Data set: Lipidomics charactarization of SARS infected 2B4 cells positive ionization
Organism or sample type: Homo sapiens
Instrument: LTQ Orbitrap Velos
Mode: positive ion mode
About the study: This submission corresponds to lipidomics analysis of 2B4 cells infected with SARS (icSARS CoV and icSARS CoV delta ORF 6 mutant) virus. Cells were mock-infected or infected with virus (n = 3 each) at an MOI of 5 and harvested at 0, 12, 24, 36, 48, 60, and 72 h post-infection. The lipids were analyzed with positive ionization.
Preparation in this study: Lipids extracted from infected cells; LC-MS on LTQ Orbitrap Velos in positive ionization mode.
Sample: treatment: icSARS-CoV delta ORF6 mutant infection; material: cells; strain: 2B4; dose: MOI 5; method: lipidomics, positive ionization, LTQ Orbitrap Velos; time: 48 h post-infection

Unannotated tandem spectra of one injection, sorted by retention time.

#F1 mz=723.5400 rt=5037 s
intense, over 20%: 599.6466 | moderate, 5 to 20%: 577.7097	597.4147	625.6887	648.0218	705.6920	706.5815 | faint, up to 5%: 231.2714	293.6911	309.2069	347.0415	405.4370	424.3585	438.5234	451.3907	466.4705	519.5443	587.5369	596.3679	613.3809	644.6603	664.4764

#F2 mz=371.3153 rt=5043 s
intense, over 20%: 129.0097	147.0202	241.1371	259.1508 | moderate, 5 to 20%: 355.0637 | faint, up to 5%: 111.0328	353.2722	354.3848

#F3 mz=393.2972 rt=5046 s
intense, over 20%: 133.1320	281.1953	287.2292	322.3148	333.3446	375.3998 | moderate, 5 to 20%: 169.1391	199.0347	233.1041	243.2684	265.1193	273.1764	283.8013	311.1530	337.2511	347.2422	351.1664	361.3235	384.1924 | faint, up to 5%: 280.0876	309.0226	318.2555

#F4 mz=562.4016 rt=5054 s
intense, over 20%: 520.4102	544.4603	545.4208 | moderate, 5 to 20%: 133.0088	223.2671	255.3176	271.3227	279.2944	324.3387	326.2961	336.2710	364.3784	380.4061	395.4110	431.7237	434.4594	437.3639	461.3922	503.4087	518.4926	526.7451	527.4805

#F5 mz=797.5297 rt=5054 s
intense, over 20%: 120.9663	184.0732	195.0025	339.2893	459.2475 | moderate, 5 to 20%: 100.9585	103.0273	124.1527	135.1148	176.9918	179.0644	185.0764	299.0189	441.2360	518.4456	520.0020	539.8594	550.9501	619.8157	659.7543 | faint, up to 5%: 411.8827	411.9095

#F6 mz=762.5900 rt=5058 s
intense, over 20%: 184.0499	577.6414	744.6055 | moderate, 5 to 20%: 185.0365	186.0468	378.2802	434.4845	621.8104	704.5198	745.6586 | faint, up to 5%: 356.3156	367.4355	385.3661	397.4483	461.3502	491.8721	505.6946	507.2819	519.5246	675.3038	726.7261	731.7790

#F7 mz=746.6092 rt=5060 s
intense, over 20%: 184.0007	605.5807	703.5695 | moderate, 5 to 20%: 728.0735	728.7874	729.6273 | faint, up to 5%: 463.3961	481.3029	482.5642	604.7444	606.4639	704.5883

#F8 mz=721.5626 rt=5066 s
intense, over 20%: 184.1134	595.3885 | moderate, 5 to 20%: 469.2096	596.2985	597.5477	606.5227	661.6440	702.9797	703.8538 | faint, up to 5%: 185.0783	309.1898	455.4228	465.5000	470.2502	484.0399	535.7820	538.4696	580.7072	641.6921	664.2340	704.8045	709.5293

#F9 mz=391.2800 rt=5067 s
intense, over 20%: 113.0893	148.9633	166.9837	195.1655	261.1070	279.1280	373.3191 | moderate, 5 to 20%: 71.0527	133.0400	151.0936	177.1079	246.9337	260.2147	285.3003	329.3030	331.2967	347.2534 | faint, up to 5%: 111.1445	141.0990	251.0393	275.2581	374.1092

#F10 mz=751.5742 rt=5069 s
intense, over 20%: 364.3510	365.3499	388.4017	390.3019	392.2820	592.5481	605.6901	610.5553	627.5560	733.1313	733.9311 | moderate, 5 to 20%: 284.3477	361.3461	387.3639	393.3807	405.4425	512.2694	536.6663	594.5313	616.5226	708.5369	715.1279

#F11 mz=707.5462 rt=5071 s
intense, over 20%: 184.0050	581.4932	689.6819 | moderate, 5 to 20%: 185.0893	267.2507	451.3205	469.4332	583.5923	587.5143	647.4796	690.5535	695.7205 | faint, up to 5%: 166.1352	483.3974	507.5176	543.4417	573.6111	580.4819	609.8276	645.3213	663.4692	671.5596

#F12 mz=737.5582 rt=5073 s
intense, over 20%: 155.0171	256.1620	263.2244	265.3230	320.2489	345.4262	419.4392	470.3943	475.3831	494.4725	601.3758	602.6055	613.7376	614.6803	677.5665	692.5667	701.5235	719.7542 | moderate, 5 to 20%: 457.2638	611.5317	702.9932	719.0469

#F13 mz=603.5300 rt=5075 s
intense, over 20%: 247.2317	265.2343	321.2339	333.2296	339.3358	341.2802	529.6366	585.5186 | moderate, 5 to 20%: 135.1053	165.1030	249.2285	263.3011	267.3255	273.2740	305.2493	319.2997	347.3746	473.3675	516.2905	586.4767	594.9354	595.8913

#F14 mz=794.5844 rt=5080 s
intense, over 20%: 184.0732 | moderate, 5 to 20%: 109.1001	198.9739	521.4500	523.4714	535.4694 | faint, up to 5%: 95.0858	123.1166	125.0509	146.9817	213.9022	231.0429	233.0618	244.2252	250.1496	281.9995	624.8868	627.2283

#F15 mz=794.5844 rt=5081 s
intense, over 20%: 495.4700	521.5460	523.4683	535.5297	537.6328	549.5787	551.5223	653.6196	735.6532	777.6964 | moderate, 5 to 20%: 184.0258	457.2810	509.4662	524.2286	563.4948	577.5510	776.5418 | faint, up to 5%: 507.5822	536.7543	614.7052	736.7961	759.7991

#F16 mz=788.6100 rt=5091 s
intense, over 20%: 183.9858	603.6577	647.7338	729.6202 | moderate, 5 to 20%: 185.1229	449.2542	506.3688	531.4803	532.5913	545.3535	547.6014	559.5839	560.5415	607.4525	648.6911	745.5788	770.5959	771.6115 | faint, up to 5%: 459.9346	546.6284	675.7142	746.3439

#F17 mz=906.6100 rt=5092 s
intense, over 20%: 605.6395	607.6570	821.6122 | moderate, 5 to 20%: 188.8749	283.1779	288.0776	311.2355	624.6181	625.7480	626.6984	632.6772	635.2538	646.7028	649.8026	652.5888	661.7791	747.5874	770.5143	846.8216	847.6725	850.4437	889.5632

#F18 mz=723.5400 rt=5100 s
intense, over 20%: 599.6704 | moderate, 5 to 20%: 364.2766	365.3496	577.6293	596.4626	597.6231	600.8331	608.4868	625.6409	663.6375	664.4884	705.6539	706.8329 | faint, up to 5%: 290.1678	309.3509	357.3328	359.3350	451.4507	560.9506	604.6089	702.6984	704.9016

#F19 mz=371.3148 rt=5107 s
intense, over 20%: 129.0585	147.0084	241.0986	259.1307 | moderate, 5 to 20%: 353.4043	355.0743 | faint, up to 5%: 111.0918	177.1882	268.1940	354.2648

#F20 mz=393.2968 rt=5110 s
intense, over 20%: 239.2075	281.2768	287.2248	322.3754	333.3190	375.3136 | moderate, 5 to 20%: 133.1325	140.8902	195.1161	199.1145	247.1862	257.1960	259.2764	267.2921	272.2653	275.8704	300.1858	307.2633	311.3231	343.2191	351.4161	376.0343

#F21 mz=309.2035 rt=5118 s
intense, over 20%: 117.1554	221.2135	224.1178	251.2377	291.2434 | moderate, 5 to 20%: 67.0886	81.1144	131.1135	147.0942	149.1047	165.0932	173.1776	175.1779	193.1404	209.0413	230.9578	233.1282	235.0949	253.1521	277.2712	309.2069 | faint, up to 5%: 123.0619

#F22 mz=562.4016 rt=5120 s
intense, over 20%: 544.6670 | moderate, 5 to 20%: 161.0791	217.1924	219.0344	250.1926	259.1518	286.0536	312.2480	353.2404	365.2704	427.1874	476.9260	480.6823	482.2662	495.9802	503.0292	504.7688	519.0427	526.5208	532.2388	545.3171	553.1679

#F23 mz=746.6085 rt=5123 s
intense, over 20%: 184.0118	605.5833	703.6509 | moderate, 5 to 20%: 649.6156	729.3539 | faint, up to 5%: 184.9545	386.2097	463.1757	482.4040	547.4491	606.7784	622.5994	623.6251	704.6116	728.3743

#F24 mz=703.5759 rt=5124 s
intense, over 20%: 184.0391 | moderate, 5 to 20%: 364.3588	365.3677	685.5707	686.6066 | faint, up to 5%: 182.1820	185.0936	340.3165	573.7802	605.5847

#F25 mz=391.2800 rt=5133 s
intense, over 20%: 113.0999	148.9892	167.0110	195.0900	261.0666	279.2148 | moderate, 5 to 20%: 89.0809	133.0731	177.0697	247.1289	285.3126	373.4290 | faint, up to 5%: 151.1446	179.1915	227.2212	257.1640	275.3078	293.2844	303.3581	345.3670	356.3980	374.1628

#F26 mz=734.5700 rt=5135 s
intense, over 20%: 183.9976 | moderate, 5 to 20%: 311.3661	716.9807 | faint, up to 5%: 184.9682	350.2893	478.5059	496.4266	512.5107	520.5097	549.6401	609.6273	616.5427	658.4679	699.5406	716.1119	717.7802

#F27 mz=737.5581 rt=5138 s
intense, over 20%: 263.2715	613.6935	625.6078	677.6130	719.5677	720.5897 | moderate, 5 to 20%: 301.3077	315.1785	339.3625	375.2537	379.4197	397.2728	402.4378	417.4613	439.1942	453.2169	475.3775	591.5639	595.2529	597.5928	601.4348	666.4409

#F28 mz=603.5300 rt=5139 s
intense, over 20%: 265.1871	341.3010 | moderate, 5 to 20%: 135.0947	163.1606	247.2982	263.2664	267.2199	305.1472	319.2321	321.2449	333.2640	339.2634	529.4987	585.5599	586.5760 | faint, up to 5%: 137.1543	151.1732	153.1474	291.2639	323.2548	361.3046	367.1742

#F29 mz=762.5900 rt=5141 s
intense, over 20%: 183.9935	185.0668	577.6165 | moderate, 5 to 20%: 186.0533	378.3114	621.8303	719.6063	726.5328	744.6890	745.8744 | faint, up to 5%: 284.3574	385.2917	476.5123	509.5155	544.4370	601.9050	661.5204	677.9957	702.8453	720.4907	731.6369	732.6387

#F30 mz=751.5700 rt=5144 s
intense, over 20%: 277.3341	364.3831	365.3392	388.4008	390.3153	391.3941	393.3753	627.6658	683.6637	733.7916 | moderate, 5 to 20%: 231.1471	387.3877	449.2734	507.6761	591.2089	620.6780	649.6105	663.6952	693.5206	709.7275	733.1826	735.3163
